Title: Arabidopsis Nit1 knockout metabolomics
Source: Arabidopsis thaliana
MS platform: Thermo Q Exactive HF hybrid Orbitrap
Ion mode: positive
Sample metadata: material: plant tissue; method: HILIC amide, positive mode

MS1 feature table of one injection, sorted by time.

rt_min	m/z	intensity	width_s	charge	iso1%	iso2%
2.03	179.0739	4.0e6	4	1	7	5
2.03	161.0632	3.4e6	5	1	9	-
2.03	392.0747	2.5e6	5	1	15	8
2.03	376.1006	1.5e6	5	1	14	-
2.05	100.0758	9.4e6	12	-	-	-
2.06	302.1601	9.5e6	4	1	15	2
2.06	165.1276	6.0e6	6	-	-	-
2.06	387.2017	5.7e6	7	1	20	3
2.06	189.1276	4.3e6	6	1	12	-
2.06	425.1576	4.1e6	5	1	19	7
2.06	88.0758	4.0e6	14	-	-	-
2.06	409.1836	2.4e6	5	1	21	-
2.06	432.2596	1.4e6	7	1	27	-
2.06	285.0971	4.6e6	5	-	-	-
2.06	526.2652	3.8e6	6	1	27	6
2.06	183.1382	3.2e6	6	1	10	-
2.06	180.0868	2.9e6	6	-	-	-
2.06	147.1169	2.3e6	6	1	15	-
2.06	149.0962	2.0e6	6	1	13	-
2.06	145.0496	1.7e6	6	-	-	-
2.08	107.0856	2.9e6	4	1	10	-
2.08	136.0618	3.8e6	2	-	-	-
2.08	303.1273	2.5e6	6	1	14	-
2.08	131.1624	2.2e6	1	-	-	-
2.08	123.0805	1.8e6	7	-	-	-
2.08	167.1068	1.7e6	6	1	13	-
2.08	121.1013	1.3e6	6	-	-	-
2.08	85.0285	1.2e6	6	-	-	-
2.08	127.0391	1.1e6	9	-	-	-
2.08	97.0285	1.1e6	6	-	-	-
2.10	92.0370	1.3e6	5	-	-	-
2.11	137.0962	7.0e6	4	1	9	-
2.11	409.1626	3.5e6	3	1	23	3
2.11	310.1321	1.8e6	3	1	18	-
2.11	149.1326	1.7e6	4	1	14	-
2.11	393.1887	1.6e6	3	1	31	-
2.11	135.0805	1.3e6	4	-	-	-
2.11	437.1213	1.2e6	3	1	22	-
2.11	323.0530	1.1e6	5	-	-	-
2.11	136.0618	8.9e6	2	1	5	-
2.11	366.2126	6.3e6	6	1	18	4
2.11	155.1543	3.2e6	3	1	12	-
2.11	146.0813	2.8e6	4	-	-	-
2.11	86.0601	2.8e6	3	-	-	-
2.11	195.0622	2.6e6	3	-	-	-
2.11	404.1556	2.6e6	5	1	20	-
2.11	74.5225	2.5e6	3	-	-	-
2.11	438.0939	2.4e6	3	1	16	12
2.11	350.2178	1.7e6	7	1	25	-
2.11	241.1072	1.6e6	3	1	8	-
2.11	441.1369	1.6e6	3	1	24	-
2.11	74.5239	1.6e6	3	-	-	-
2.11	416.2645	1.5e6	3	1	25	-
2.11	457.1111	1.4e6	2	-	-	-
2.11	464.2130	1.3e6	3	1	22	-
2.11	360.0191	1.1e6	5	-	-	-
2.12	256.9840	1.1e6	3	-	-	-
2.13	103.9556	2.2e6	6	-	-	-
2.13	121.9663	1.4e6	6	-	-	-
2.16	359.1704	9.1e6	5	1	18	3
2.16	187.1331	1.4e6	7	1	15	-
2.16	319.1503	3.1e6	4	1	12	-
2.16	376.1969	1.6e6	6	1	21	-
2.16	197.1175	1.6e6	5	1	13	-
2.19	122.0966	1.2e6	36	1	10	-
2.22	288.1445	8.4e6	5	1	14	2
2.22	146.0635	5.3e6	44	-	-	-
2.22	431.3928	4.6e6	5	1	25	4
2.22	173.0712	4.3e6	5	-	-	-
2.22	91.0544	1.8e6	6	1	9	-
2.22	207.1018	1.3e6	5	1	14	-
2.22	309.0739	1.3e6	4	1	14	-
2.22	535.1815	1.2e6	9	1	31	-
2.23	100.0758	8.4e6	12	-	-	-
2.23	88.0758	3.9e6	56	-	-	-
2.25	418.2077	3.1e6	5	-	-	-
2.25	170.1177	6.5e6	33	1	9	-
2.25	223.1332	5.6e6	5	1	12	-
2.25	188.1283	3.2e6	33	-	-	-
2.25	184.0607	2.5e6	12	1	9	-
2.25	239.1281	1.9e6	5	-	-	-
2.25	183.0655	1.8e6	7	1	12	13
2.25	385.1861	1.5e6	9	1	22	-
2.25	185.0923	1.5e6	4	1	9	-
2.25	97.0286	1.5e6	10	-	-	-
2.25	197.0923	1.5e6	4	-	-	-
2.25	206.0662	1.4e6	18	-	-	-
2.25	282.1551	1.4e6	7	-	-	-
2.25	345.1450	1.3e6	5	-	-	-
2.25	156.0656	1.3e6	6	-	-	-
2.25	205.1226	1.2e6	5	1	16	-
2.25	227.1280	1.2e6	4	1	15	-
2.25	402.2129	1.2e6	5	1	22	-
2.27	158.1177	1.4e6	3	-	-	-
2.28	362.1450	2.3e6	6	1	9	-
2.28	243.0976	1.6e6	4	-	-	-
2.29	103.0578	6.7e6	5	1	5	4
2.29	403.3615	5.5e6	4	1	26	-
2.29	121.0683	1.2e6	5	-	-	-
2.29	189.0759	1.2e6	5	-	-	-
2.29	130.1592	6.2e6	7	1	8	-
2.30	116.1435	1.4e6	3	-	-	-
2.31	207.1785	1.1e6	2	-	-	-
2.32	254.1601	1.2e6	4	-	-	-
2.33	186.0764	1.2e6	9	1	10	-
2.34	100.0758	8.1e6	4	-	-	-
2.34	368.0837	2.5e6	5	1	16	9
2.34	102.0551	6.5e6	4	-	-	-
2.34	118.0652	2.7e6	21	-	-	-
2.34	266.1601	2.1e6	4	1	12	-
2.34	328.0667	1.3e6	8	1	14	-
2.34	202.1076	1.2e6	15	-	-	-
2.34	290.0696	1.1e6	8	1	15	-
2.35	189.0396	3.8e6	32	-	-	-
2.35	388.2005	2.4e6	5	1	15	-
2.35	170.0814	2.0e6	4	1	9	-
2.35	283.1179	2.0e6	5	1	14	-
2.35	139.9148	1.4e6	25	-	-	-
2.35	179.0375	1.3e6	4	-	-	-
2.37	138.0551	1.6e6	6	1	10	-
2.37	322.1864	1.5e6	8	-	-	-
2.38	120.0445	3.8e6	4	-	-	-
2.39	281.1598	6.4e6	6	1	14	-
2.39	119.1068	5.7e6	6	1	7	-
2.39	375.3301	5.4e6	4	1	23	3
2.41	91.0693	9.7e6	3	1	4	-
2.41	149.1366	1.6e6	4	-	-	-
2.42	200.1032	1.8e6	5	1	10	-
2.42	92.0370	1.1e6	8	-	-	-
2.43	257.1022	4.9e6	5	1	12	-
2.43	116.0707	4.1e6	15	-	-	-
2.43	146.9805	4.1e6	34	-	-	-
2.43	342.2127	3.9e6	4	1	13	-
2.43	381.1145	3.5e6	11	-	-	-
2.43	346.0773	2.9e6	11	-	-	-
2.43	147.0444	2.7e6	4	-	-	-
2.43	91.0544	2.6e6	5	-	-	-
2.43	310.0239	2.1e6	7	-	-	-
2.43	221.1175	2.0e6	7	1	11	-
2.43	464.2130	2.0e6	6	1	21	-
2.43	137.0599	1.9e6	8	-	-	-
2.43	109.0432	1.9e6	5	-	-	-
2.43	113.0234	1.8e6	5	-	-	-
2.43	275.0765	1.5e6	5	1	18	-
2.43	441.1371	1.5e6	4	1	29	-
2.43	457.1111	1.4e6	4	-	-	-
2.43	188.0919	1.3e6	14	-	-	-
2.43	109.0456	1.1e6	5	-	-	-
2.43	292.1030	9.2e6	5	1	12	-
2.43	100.0758	7.9e6	3	-	-	-
2.43	161.0446	1.6e6	22	-	-	-
2.43	313.0324	1.2e6	4	-	-	-
2.43	164.0920	1.1e6	6	-	-	-
2.44	144.1385	2.0e6	4	1	11	-
2.45	164.0741	3.4e6	3	1	7	-
2.46	100.0758	8.0e6	2	-	-	-
2.46	153.1388	1.7e6	3	1	12	-
2.48	155.0704	2.4e6	7	-	-	-
2.48	101.0599	1.8e6	6	-	-	-
2.48	133.1013	1.7e6	7	-	-	-
2.48	197.0672	1.6e6	6	-	-	-
2.49	203.1580	1.6e6	2	-	-	-
2.50	118.0652	2.7e6	16	-	-	-
2.52	119.0526	6.4e6	3	-	-	-
2.52	161.1108	1.3e6	2	-	-	-
2.53	292.2598	1.2e6	3	-	-	-
2.53	74.0965	1.9e6	5	-	-	-
2.53	102.1477	1.7e6	2	-	-	-
2.54	302.1237	7.3e6	5	1	15	-
2.54	146.1177	4.9e6	3	1	4	-
2.54	442.1711	2.6e6	5	1	26	-
2.54	302.1601	2.3e6	7	1	21	-
2.54	183.1382	2.0e6	6	-	-	-
2.54	147.1169	1.6e6	6	-	-	-
2.54	425.1575	1.1e6	6	-	-	-
2.55	102.1319	7.1e6	3	-	-	-
2.55	271.1655	6.3e6	20	-	-	-
2.55	192.0657	6.2e6	6	1	10	-
2.55	127.0503	4.2e6	9	-	-	-
2.55	102.1334	2.8e6	3	-	-	-
2.55	102.1465	2.6e6	3	-	-	-
2.55	234.1339	2.3e6	7	-	-	-
2.55	197.1174	2.2e6	8	-	-	-
2.55	284.1132	2.2e6	7	-	-	-
2.55	285.0971	2.1e6	4	1	20	-
2.55	341.1712	2.0e6	6	1	20	-
2.55	107.0857	1.7e6	6	-	-	-
2.55	149.0963	1.2e6	6	-	-	-
2.55	179.0704	1.2e6	11	-	-	-
2.56	165.1276	3.3e6	6	1	14	-
2.56	112.0394	1.4e6	13	-	-	-
2.57	147.0476	7.0e6	2	-	-	-
2.57	125.0599	1.4e6	4	-	-	-
2.58	180.0868	6.0e6	7	1	7	-
2.58	189.1275	2.8e6	6	1	14	-
2.58	280.1284	2.1e6	6	-	-	-
2.58	123.0805	1.3e6	6	-	-	-
2.58	98.0602	1.2e6	7	-	-	-
2.60	178.0898	1.1e6	6	-	-	-
2.61	299.0530	8.0e6	6	1	12	7
2.61	387.2018	7.1e6	8	1	22	-
2.61	223.1331	4.4e6	10	-	-	-
2.61	116.0707	4.2e6	6	-	-	-
2.61	371.2068	3.6e6	8	-	-	-
2.61	283.0791	3.6e6	6	1	11	-
2.61	237.1124	3.2e6	7	1	16	-
2.61	780.5541	2.8e6	16	1	47	-
2.61	359.1704	2.7e6	9	-	-	-
2.61	133.1013	2.4e6	3	1	10	-
2.61	298.0561	2.4e6	5	-	-	-
2.61	782.5691	2.0e6	10	1	50	-
2.61	137.0962	1.8e6	8	1	8	-
2.61	190.1075	1.7e6	5	1	12	-
2.61	535.1816	1.4e6	6	-	-	-
2.61	69.5293	1.2e6	6	-	-	-
2.62	188.0919	1.4e6	9	-	-	-
2.63	100.0758	7.7e6	2	-	-	-
2.63	418.2076	7.1e6	6	1	21	-
2.63	191.1432	4.8e6	9	-	-	-
2.64	123.0918	1.9e6	3	-	-	-
2.64	170.0813	5.0e6	4	1	10	-
2.64	364.0878	3.3e6	9	1	17	-
2.64	133.1013	2.4e6	2	-	-	-
2.64	132.1020	2.0e6	3	-	-	-
2.64	288.1444	1.9e6	6	1	12	13
2.64	83.0605	1.1e6	10	-	-	-
2.65	135.0917	1.8e6	4	1	10	-
2.66	369.1184	9.2e6	9	1	17	3
2.66	248.1114	2.1e6	13	-	-	-
2.66	347.0613	1.1e6	8	-	-	-
2.67	202.1075	1.1e6	11	-	-	-
2.68	125.1075	1.8e6	3	-	-	-
2.69	80.1342	2.6e6	2	-	-	-
2.70	100.0758	8.1e6	8	-	-	-
2.71	795.2323	2.6e6	7	1	43	-
2.71	758.5695	2.0e6	23	1	62	-
2.71	92.0370	1.5e6	4	-	-	-
2.71	225.0928	1.3e6	2	-	-	-
2.71	163.0755	1.2e6	6	-	-	-
2.72	114.0551	2.1e6	5	-	-	-
2.72	132.0656	1.9e6	5	1	15	-
2.72	88.1122	3.2e6	5	-	-	-
2.72	225.0160	1.2e6	6	-	-	-
2.72	85.0285	1.1e6	8	-	-	-
2.72	131.0639	1.1e6	2	-	-	-
2.73	409.1108	7.8e6	7	1	19	-
2.73	102.1278	7.5e6	7	-	-	-
2.73	386.1210	6.3e6	7	-	-	-
2.73	432.1868	5.1e6	8	1	23	-
2.73	352.1506	2.1e6	6	-	-	-
2.74	156.1384	6.4e6	3	1	10	-
2.75	100.0758	8.0e6	9	-	-	-
2.75	118.1227	5.0e6	1	-	-	-
2.76	118.1227	9.7e6	2	1	8	-
2.76	114.1278	7.6e6	2	1	7	-
2.76	130.0500	6.8e6	35	-	-	-
2.76	147.0442	6.4e6	7	-	-	-
2.76	598.2498	5.9e6	8	-	-	-
2.76	91.0543	3.9e6	5	-	-	-
2.76	111.0918	3.4e6	4	-	-	-
2.76	119.0493	3.4e6	7	1	11	-
2.76	388.1322	3.2e6	7	1	25	-
2.76	310.1498	2.3e6	5	-	-	-
2.76	192.0420	2.0e6	7	-	-	-
2.76	97.0285	1.8e6	4	-	-	-
2.76	366.2125	1.5e6	7	1	15	-
2.76	265.1074	1.3e6	8	-	-	-
2.76	179.0703	1.3e6	3	-	-	-
2.76	195.1608	1.3e6	2	-	-	-
2.76	205.0863	1.2e6	4	-	-	-
2.76	193.0496	1.2e6	6	-	-	-
2.77	790.2769	1.6e6	7	-	-	-
2.77	227.1641	1.6e6	8	-	-	-
2.77	778.5383	1.4e6	12	-	-	-
2.77	242.1024	1.3e6	6	-	-	-
2.77	427.0825	1.2e6	8	-	-	-
2.77	284.1132	1.2e6	8	-	-	-
2.78	204.1132	1.5e6	2	-	-	-
2.78	109.0761	2.0e6	2	-	-	-
2.78	132.1383	1.8e6	3	-	-	-
2.79	599.2532	1.7e6	8	1	23	-
2.79	207.0745	1.6e6	8	-	-	-
2.80	538.2287	3.7e6	8	1	33	-
2.80	191.1431	3.2e6	8	1	20	-
2.80	225.0866	3.0e6	9	-	-	-
2.80	568.2394	1.7e6	9	1	30	-
2.81	209.1537	8.1e6	8	1	13	-
2.81	81.0336	4.3e6	8	-	-	-
2.81	121.0761	1.7e6	3	-	-	-
2.83	124.0871	1.1e6	49	-	-	-
2.83	142.0976	3.3e6	3	-	-	-
2.84	81.0336	5.9e6	2	-	-	-
2.84	371.2067	1.5e6	8	-	-	-
2.85	95.0856	9.6e6	2	-	-	-
2.85	292.1028	2.8e6	6	1	11	-
2.85	181.0860	2.3e6	3	1	12	-
2.85	119.1068	1.9e6	8	-	-	-
2.85	282.1549	1.4e6	10	-	-	-
2.85	163.0754	1.4e6	6	-	-	-
2.86	298.1863	5.7e6	6	1	13	-
2.86	281.1597	2.7e6	6	1	14	-
2.86	219.1129	2.2e6	3	-	-	-
2.86	356.1707	1.5e6	9	1	23	-
2.86	199.0966	1.4e6	5	1	8	-
2.86	130.1227	1.5e6	3	-	-	-
2.87	460.2908	4.1e6	2	1	27	-
2.87	119.0856	3.2e6	4	-	-	-
2.89	113.0598	2.5e6	4	1	11	-
2.91	163.1118	9.6e6	6	1	12	-
2.91	161.1326	9.1e6	6	1	14	-
2.91	189.1275	8.9e6	6	1	13	-
2.91	425.1575	6.9e6	6	1	23	8
2.91	123.0805	5.4e6	5	-	-	-
2.91	179.1432	3.6e6	6	-	-	-
2.91	200.0919	3.4e6	5	1	14	-
2.91	192.0504	3.1e6	15	-	-	-
2.91	165.1275	2.7e6	8	-	-	-
2.91	151.0755	2.0e6	6	-	-	-
2.91	756.5542	2.0e6	20	-	-	-
2.91	409.1836	1.9e6	6	1	24	-
2.91	121.1013	1.8e6	6	-	-	-
2.91	147.1169	1.7e6	6	-	-	-
2.91	221.0480	1.4e6	5	-	-	-
2.91	369.1913	1.3e6	6	1	24	-
2.91	151.1483	1.2e6	4	-	-	-
2.91	182.0814	1.1e6	5	-	-	-
2.91	105.0700	1.1e6	7	-	-	-
2.91	432.2595	3.3e6	5	1	22	-
2.93	445.2548	1.1e6	6	1	28	-
2.93	146.0635	5.3e6	25	-	-	-
2.93	299.0530	4.8e6	5	1	12	7
2.93	176.0378	3.2e6	13	1	7	-
2.93	381.1144	2.8e6	8	-	-	-
2.93	118.0652	2.5e6	26	-	-	-
2.93	346.0772	2.4e6	9	-	-	-
2.93	129.1023	2.4e6	17	-	-	-
2.93	196.0641	2.1e6	55	-	-	-
2.93	190.1075	1.7e6	4	-	-	-
2.93	107.0856	1.5e6	8	-	-	-
2.93	283.0791	1.5e6	5	-	-	-
2.93	98.0602	1.1e6	6	-	-	-
2.98	95.0605	7.0e6	3	1	5	-
2.99	406.2444	5.0e6	7	1	22	-
2.99	241.1436	4.0e6	5	1	16	-
2.99	204.1135	3.4e6	2	1	10	-
2.99	149.1174	2.8e6	5	1	7	-
2.99	124.0870	2.0e6	10	-	-	-
2.99	284.1132	1.9e6	4	1	13	-
2.99	198.1126	1.6e6	5	1	6	-
2.99	113.0346	1.6e6	9	-	-	-
2.99	223.1331	1.6e6	7	1	15	-
2.99	175.1483	1.5e6	4	1	17	-
2.99	296.1708	1.4e6	10	1	18	-
2.99	193.1589	1.2e6	7	1	19	-
2.99	167.0704	1.2e6	4	-	-	-
2.99	165.0912	1.2e6	9	-	-	-
2.99	342.2126	1.1e6	8	1	15	-
2.99	197.1174	1.1e6	4	-	-	-
2.99	114.0551	1.1e6	7	-	-	-
3.00	97.0762	2.6e6	2	-	-	-
3.01	141.0408	5.3e6	4	1	4	-
3.01	114.0915	1.1e6	3	-	-	-
3.02	369.1184	5.5e6	4	1	17	-
3.02	373.1285	1.3e6	4	1	25	-
3.03	128.1070	1.9e6	2	-	-	-
3.04	139.9148	2.5e6	10	-	-	-
3.04	148.1140	1.9e6	3	-	-	-
3.04	104.0866	3.9e6	2	-	-	-
3.04	105.4160	1.8e6	6	-	-	-
3.05	102.8222	1.7e6	6	-	-	-
3.05	279.2592	2.4e6	2	-	-	-
3.06	416.4329	4.2e6	3	-	-	-
3.06	103.8151	4.0e6	2	-	-	-
3.06	104.3991	3.8e6	2	-	-	-
3.07	103.8162	3.3e6	3	-	-	-
3.07	105.4176	3.0e6	4	-	-	-
3.07	102.8205	2.9e6	4	-	-	-
3.07	416.4231	2.2e6	3	-	-	-
3.08	108.1320	3.4e6	4	-	-	-
3.08	416.4424	2.3e6	3	-	-	-
3.11	103.0579	9.2e6	3	-	-	-
3.11	369.1184	4.7e6	5	1	21	-
3.11	130.0653	2.6e6	5	-	-	-
3.11	278.1237	1.8e6	7	-	-	-
3.11	163.0755	1.8e6	3	-	-	-
3.11	193.0861	1.2e6	4	-	-	-
3.11	120.0843	1.1e6	3	-	-	-
3.12	286.2744	8.2e6	3	1	18	-
3.12	100.0758	7.8e6	10	-	-	-
3.12	216.1232	2.0e6	5	-	-	-
3.13	180.0868	4.6e6	9	1	7	-
3.13	268.2638	1.9e6	2	-	-	-
3.13	86.0965	6.5e6	3	1	8	-
3.13	224.0767	4.9e6	12	-	-	-
3.13	85.0285	4.5e6	3	-	-	-
3.15	97.0285	2.2e6	3	-	-	-
3.16	354.0680	9.6e6	8	1	14	11
3.16	242.0872	5.7e6	12	-	-	-
3.16	125.1075	4.7e6	3	-	-	-
3.16	176.0378	3.8e6	12	1	8	-
